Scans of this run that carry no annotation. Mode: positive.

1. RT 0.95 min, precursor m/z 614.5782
547.539|100.0
211.062|39.2
548.184|31.7
154.077|30.4
436.986|29.3
548.535|29.3
209.072|28.0
548.025|24.3
519.102|23.5
281.957|23.2
556.536|23.2
372.023|22.4
147.033|20.3
307.144|20.0
410.847|19.5
612.262|15.7
391.104|12.3
232.856|11.7
297.011|11.7
547.666|6.4

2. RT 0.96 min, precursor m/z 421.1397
305.058|100.0
193.055|74.5
211.070|34.7
421.138|33.4
287.051|31.4
191.062|22.4
157.085|22.0
217.116|21.8
259.045|16.5
289.093|15.6
295.145|15.5
241.034|15.2
306.049|14.3
239.020|14.0
251.746|11.6
303.007|11.6
324.123|10.4
288.032|10.1
291.068|9.5
287.122|9.2
392.995|9.1
229.076|8.8

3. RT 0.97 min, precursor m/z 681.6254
154.076|100.0
547.530|46.1
548.023|39.2
556.543|30.9
307.144|27.4
191.063|19.6
155.079|16.3
615.563|15.5
502.019|14.1
156.068|13.8
554.019|13.4
245.878|12.5
508.118|12.4
133.015|12.1
395.396|10.7
373.161|10.6
530.891|10.5
548.535|10.2
248.915|9.6
341.940|9.6
547.707|9.4
308.129|8.8

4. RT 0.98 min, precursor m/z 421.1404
305.052|100.0
287.042|43.9
211.066|38.4
193.056|37.1
241.037|36.9
421.139|35.9
157.085|24.1
306.053|23.2
288.046|19.8
174.061|16.8
311.004|16.8
300.052|16.5
231.042|14.4
207.051|14.1
189.049|13.4
260.063|13.3
237.070|12.9
286.178|12.5
259.052|12.3
304.030|12.1
304.104|11.2
212.070|11.1

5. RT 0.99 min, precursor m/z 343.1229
307.148|100.0
209.073|98.7
227.039|74.5
343.125|41.2
207.058|31.7
303.109|20.8
184.086|19.8
308.146|19.8
228.045|17.8
307.253|17.8
327.204|16.9
298.158|16.4
341.264|16.4
135.018|15.3
326.944|14.9
133.020|14.8
324.114|13.5
234.066|13.3
177.109|12.9
307.190|11.7
230.110|11.3
245.047|11.3

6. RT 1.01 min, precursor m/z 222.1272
154.075|100.0
125.055|16.2
203.082|9.7
184.969|9.5
165.034|6.0
114.044|5.3
195.125|5.0
88.978|4.7
111.082|4.6
105.982|4.5
204.080|4.2

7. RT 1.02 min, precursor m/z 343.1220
307.146|100.0
227.038|71.0
191.059|36.0
229.031|23.5
343.120|21.0
228.102|16.1
209.022|15.4
209.073|15.1
207.108|15.0
308.150|14.3
247.070|13.7
327.202|12.6
249.097|12.4
305.117|12.1
247.043|11.9
157.081|11.7
189.067|11.5
169.044|11.0
173.058|10.1
245.048|9.6
219.054|9.3
341.273|9.3

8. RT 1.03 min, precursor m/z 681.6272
154.075|100.0
547.534|96.5
548.030|40.9
307.143|38.5
556.536|34.2
549.523|30.6
678.097|30.6
387.462|28.2
174.053|24.4
308.150|24.4
163.077|22.5
235.952|21.4
373.423|21.4
636.896|20.9
267.126|20.1
247.934|18.4
292.997|18.2
524.591|18.2
173.047|17.9
116.988|17.3
614.570|17.3
678.941|16.0

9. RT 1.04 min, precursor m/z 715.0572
580.951|100.0
464.867|78.2
446.863|61.6
448.861|46.9
350.869|33.5
392.836|33.3
358.827|30.8
447.859|29.2
428.853|28.9
388.989|28.6
482.892|27.5
370.981|27.0
488.536|26.4
410.840|25.6
581.465|23.7
554.280|23.2
563.942|23.2
566.017|23.2
339.880|22.1
412.855|21.8
525.129|21.5
484.961|21.0

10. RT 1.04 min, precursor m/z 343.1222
307.141|100.0
227.038|76.6
343.117|63.0
209.021|46.4
157.088|28.3
191.057|24.3
327.199|22.6
177.122|20.8
229.025|19.6
255.202|19.2
207.048|18.7
265.113|18.3
308.150|18.3
323.256|17.4
326.155|15.3
190.819|15.1
149.010|14.0
209.066|13.2
244.949|12.5
210.073|11.1
305.128|9.4

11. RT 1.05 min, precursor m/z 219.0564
154.075|100.0
209.071|84.2
186.064|25.9
191.066|17.9
217.119|12.9
143.063|12.7
173.051|12.6
131.003|9.2
203.079|8.8
207.054|8.7
149.012|8.3
200.106|8.3
189.045|8.1
181.076|7.1
169.040|6.2
200.016|5.8

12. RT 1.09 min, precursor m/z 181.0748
181.074|100.0
177.980|20.2
169.057|11.2
137.083|10.5
173.043|10.5
159.974|10.4
163.943|10.0
141.963|9.2
115.004|8.1
131.978|8.0
79.907|2.1

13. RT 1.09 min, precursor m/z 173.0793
154.074|100.0
173.082|63.8
146.032|24.8
132.098|21.9
170.989|21.7
133.979|20.7
113.965|19.2
155.104|17.8
138.965|13.9

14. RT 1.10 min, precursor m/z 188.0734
146.062|100.0
148.979|22.9
162.007|14.7
153.092|11.0

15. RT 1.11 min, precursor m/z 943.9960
943.991|100.0
683.819|10.0
412.726|7.5
804.744|6.6
766.455|5.5
713.046|5.1
810.999|4.8
726.791|4.2
404.021|1.3

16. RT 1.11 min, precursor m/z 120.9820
84.960|100.0
120.983|34.8
102.970|33.8
103.008|9.3

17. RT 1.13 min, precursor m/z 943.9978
943.993|100.0
323.948|10.3
845.929|9.5
650.447|7.7
206.101|6.9
776.691|6.5
389.811|6.3
531.994|5.2
652.761|5.0
841.275|2.2

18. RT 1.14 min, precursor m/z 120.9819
84.961|100.0
120.981|51.3
102.980|29.2

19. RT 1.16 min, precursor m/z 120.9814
84.960|100.0
111.038|24.7
102.970|19.8
102.992|17.1

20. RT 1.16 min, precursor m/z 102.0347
88.024|100.0
97.026|54.4

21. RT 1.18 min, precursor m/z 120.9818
84.960|100.0
102.971|37.2
120.980|36.5

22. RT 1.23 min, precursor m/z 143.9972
84.962|100.0
144.000|45.3
99.006|34.2
127.071|29.1
116.964|28.2
126.995|12.8
85.107|5.6

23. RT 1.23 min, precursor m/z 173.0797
173.082|100.0
142.983|31.5
137.009|16.2
97.066|16.1
167.936|15.3

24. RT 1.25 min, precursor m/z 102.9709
84.960|100.0

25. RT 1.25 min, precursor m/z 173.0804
173.079|100.0
154.076|13.3

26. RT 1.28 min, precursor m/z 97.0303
79.001|100.0

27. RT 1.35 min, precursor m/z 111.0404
97.027|100.0
88.024|79.9
87.003|9.6
79.014|9.1

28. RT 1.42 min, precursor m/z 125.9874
99.003|100.0
105.005|95.6
107.967|13.2

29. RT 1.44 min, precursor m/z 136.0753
136.073|100.0
95.025|21.2
118.947|15.1
113.963|12.5
107.047|10.8

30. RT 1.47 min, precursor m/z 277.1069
277.106|100.0
212.922|21.2
234.953|16.9
239.912|12.6
266.949|12.6
196.913|12.5
135.119|11.9
152.951|9.5
225.065|9.5
253.951|8.9
231.076|8.8
198.945|8.2
237.060|6.8
258.023|6.8
260.929|6.4
210.884|3.2

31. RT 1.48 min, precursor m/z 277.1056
277.106|100.0
234.953|21.4
258.254|16.4
232.931|15.9
219.059|13.1
213.979|12.8
266.953|12.4
188.024|9.9
252.960|8.9
237.061|8.2
235.945|7.6
236.938|6.3

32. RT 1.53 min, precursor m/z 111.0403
99.532|100.0
90.526|56.9
88.525|53.0
80.517|37.0
97.025|29.5
79.125|14.9

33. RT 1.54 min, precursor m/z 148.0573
139.053|100.0
127.041|29.4
124.955|27.9
128.046|26.1
137.059|25.2
84.961|24.9
130.007|20.1

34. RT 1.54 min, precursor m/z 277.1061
277.105|100.0
219.054|27.5
236.141|15.6
225.069|15.4
191.086|15.3
151.117|12.7
234.950|12.6
258.093|12.3
176.902|12.0
258.248|11.8
252.953|11.5
198.927|10.6
257.962|10.3
251.012|9.7
237.027|7.7
275.111|7.7
266.944|7.1
187.094|3.8

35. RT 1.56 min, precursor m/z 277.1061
277.106|100.0
185.067|12.5
251.020|10.4
194.905|10.0
181.037|9.4
219.056|9.4
268.947|9.2
234.957|8.4
266.948|8.3
216.978|8.2
257.965|7.9
260.964|6.5
237.059|6.2
163.857|1.4

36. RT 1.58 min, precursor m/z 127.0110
114.045|100.0
99.000|87.7

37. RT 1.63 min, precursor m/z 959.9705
959.964|100.0
881.722|42.9
841.719|37.9
229.924|32.9
618.507|31.2
649.576|29.6
370.431|26.2
816.241|26.2
752.775|24.6
769.849|23.3
716.930|21.7
662.712|21.3
658.838|18.8
790.011|17.5
815.615|17.1
739.149|16.7
490.438|7.5
950.494|5.4

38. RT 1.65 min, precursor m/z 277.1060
277.105|100.0
275.177|11.4
252.957|10.5
234.954|8.1
219.073|5.8
255.238|5.4
235.029|5.1
204.042|4.8
214.917|3.0
268.294|1.3

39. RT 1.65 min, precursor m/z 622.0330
622.030|100.0
400.889|22.9
250.926|14.8
267.988|12.7
393.990|12.7
526.518|12.6
161.946|12.0
312.971|11.5
248.928|11.4
229.952|10.9
558.822|10.5
247.945|10.2
416.035|10.0
574.793|8.9
415.996|8.0
331.949|7.8
438.818|7.8
539.999|7.1
183.952|6.4
248.765|6.4
476.991|5.9
428.852|5.6

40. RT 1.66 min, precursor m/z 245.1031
245.100|100.0
224.154|18.3
213.932|14.5
215.053|14.4
198.958|12.1
148.088|11.5
191.060|11.1
193.914|8.5
210.971|7.3

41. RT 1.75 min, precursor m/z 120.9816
84.958|100.0
120.985|52.1
102.972|29.7
99.967|6.9
101.868|5.3

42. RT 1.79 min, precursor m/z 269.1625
239.154|100.0
269.163|79.7
145.086|53.8
252.958|25.8
165.060|24.2
253.125|22.5
234.969|21.8
242.033|16.7
247.062|6.2
233.107|4.5
158.956|4.3

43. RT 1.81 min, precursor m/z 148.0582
139.051|100.0
126.043|24.1
117.038|10.4
134.030|10.4
148.060|10.2
120.982|7.4

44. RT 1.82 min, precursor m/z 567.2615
261.134|100.0
262.135|18.5
481.816|11.9
438.417|8.4
331.184|8.0
413.399|7.4
454.897|7.3
500.819|7.2
385.254|6.3
521.260|6.1
547.551|6.1
548.823|6.0
497.829|5.6
328.211|5.0

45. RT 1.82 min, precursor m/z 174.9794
155.613|100.0
140.965|61.2

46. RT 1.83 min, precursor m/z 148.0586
139.051|100.0
120.002|29.3
122.036|29.3
130.067|29.1
106.962|27.5
126.044|26.5
148.057|25.7
109.980|16.9
130.984|14.3

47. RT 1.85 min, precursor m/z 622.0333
622.027|100.0
464.882|13.0
575.838|11.7
267.917|10.5
331.948|10.2
413.271|10.0
332.936|9.9
334.952|9.7
459.988|9.5
347.975|9.1
415.469|8.5
588.410|8.4
309.951|8.1
366.800|8.0
475.980|8.0
415.973|7.9
471.167|7.9
556.250|7.8
356.215|7.4
450.826|7.2
391.915|7.1
247.925|7.0

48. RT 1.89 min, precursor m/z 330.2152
313.190|100.0
101.066|27.6
314.376|26.3
315.849|20.3
295.192|20.1
229.159|19.0
276.908|17.9
133.091|17.7
305.075|17.5
286.167|17.3
195.134|16.2
295.157|15.1
128.071|14.7
240.235|14.0
258.913|14.0
278.912|13.8
314.183|13.4
285.062|12.5
257.064|12.1
312.035|11.7
322.198|11.2
286.898|11.0

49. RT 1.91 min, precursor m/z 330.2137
313.191|100.0
314.187|37.7
314.227|26.6
149.051|24.8
210.163|23.3
183.078|22.8
217.199|21.2
134.094|20.8
255.060|20.1
181.084|18.7
243.907|18.7
199.110|18.1
312.936|17.4
296.873|16.7
292.042|16.0
312.923|14.0
311.905|12.6
283.173|12.2
202.901|8.6
303.181|7.9
230.941|5.4

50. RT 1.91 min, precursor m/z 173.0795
173.080|100.0
156.968|12.9
149.945|8.8
132.002|6.6
162.003|2.4

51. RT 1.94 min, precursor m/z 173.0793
173.079|100.0
123.085|12.7
156.962|7.1
155.109|7.0
146.056|6.8

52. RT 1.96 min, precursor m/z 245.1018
245.101|100.0
85.029|11.6
202.965|8.1
219.124|6.8
86.060|6.7
209.956|6.6
190.965|5.7
95.084|5.6
199.068|4.3

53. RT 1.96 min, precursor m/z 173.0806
173.079|100.0
118.042|13.0
86.992|9.8
162.979|9.1
138.965|8.9
163.957|8.6
95.085|7.8
136.982|6.2
133.106|5.5

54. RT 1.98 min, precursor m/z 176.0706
176.070|100.0
154.056|26.8
156.968|20.0
163.030|16.1
110.031|15.7
142.990|14.8
144.102|14.5
159.018|13.6
106.990|12.5
158.004|9.7
158.978|8.6
136.076|5.8
128.943|2.6

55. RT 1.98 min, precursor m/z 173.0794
173.078|100.0
140.041|15.4
133.980|11.8
154.071|9.9
138.985|8.8
156.018|8.8
127.086|7.8

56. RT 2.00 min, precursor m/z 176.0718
176.071|100.0
162.063|22.1
154.055|16.7
158.973|11.3
154.084|9.8
144.066|9.3
141.052|9.2
132.043|7.0
156.980|5.0
171.032|5.0
145.009|4.5
140.956|4.4
169.068|1.9

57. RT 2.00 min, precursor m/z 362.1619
255.097|100.0
167.070|56.2
360.181|49.8
345.124|44.4
211.106|33.7
295.852|33.3
271.095|33.0
275.861|33.0
344.141|32.7
272.122|31.0
181.048|30.0
287.977|29.3
124.114|28.0
209.091|26.9
241.107|25.9
310.124|25.6
237.080|23.9
231.093|21.5
224.095|20.2
350.962|17.8
362.166|17.8
307.059|17.2

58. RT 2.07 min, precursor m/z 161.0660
161.065|100.0
139.052|18.8
126.045|7.2
148.057|5.9
117.039|5.7
100.991|3.3
145.017|2.9
135.052|2.3
119.003|2.1
84.961|1.6
144.002|1.4
148.031|1.0
152.058|1.0
125.986|0.9
98.976|0.8
137.016|0.8
125.063|0.8

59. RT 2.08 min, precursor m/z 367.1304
321.123|100.0
233.070|17.9
277.097|15.6
322.124|13.9
207.054|8.4
251.080|8.3
189.044|4.7

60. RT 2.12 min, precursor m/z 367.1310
321.123|100.0
277.095|13.8
322.127|11.0
251.081|9.7
233.069|9.1
189.045|5.4
207.054|4.8

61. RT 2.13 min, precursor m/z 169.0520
169.051|100.0
147.039|17.9
134.032|7.7
160.992|7.6
161.045|6.9
158.061|6.7
132.970|5.5
134.976|5.2
139.051|4.8
112.017|4.7
138.034|4.7
136.955|4.6
110.910|1.0

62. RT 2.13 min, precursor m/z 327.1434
307.135|100.0
327.144|34.0
193.065|28.2
283.174|19.3
308.133|13.0
125.020|7.0
198.054|6.5
284.181|6.5
219.083|6.3
110.071|4.5
194.072|4.5
196.078|4.3
121.008|4.2
309.140|4.2
175.053|4.1
107.007|4.0

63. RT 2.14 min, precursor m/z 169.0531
169.052|100.0
147.036|17.3
103.015|8.4
156.042|7.9
167.048|7.7
150.997|6.3
157.023|5.2

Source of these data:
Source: Homo sapiens
Acquired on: maXis
Preparation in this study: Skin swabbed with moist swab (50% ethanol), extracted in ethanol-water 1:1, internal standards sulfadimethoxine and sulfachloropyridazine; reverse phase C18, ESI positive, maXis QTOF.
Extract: ethanol-water 1:1
Method: C18 reverse phase, ESI positive, maXis
Clinical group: healthy
Material: facial skin swab
Dataset: Shiseido skin samples
Tags: skin, beauty products
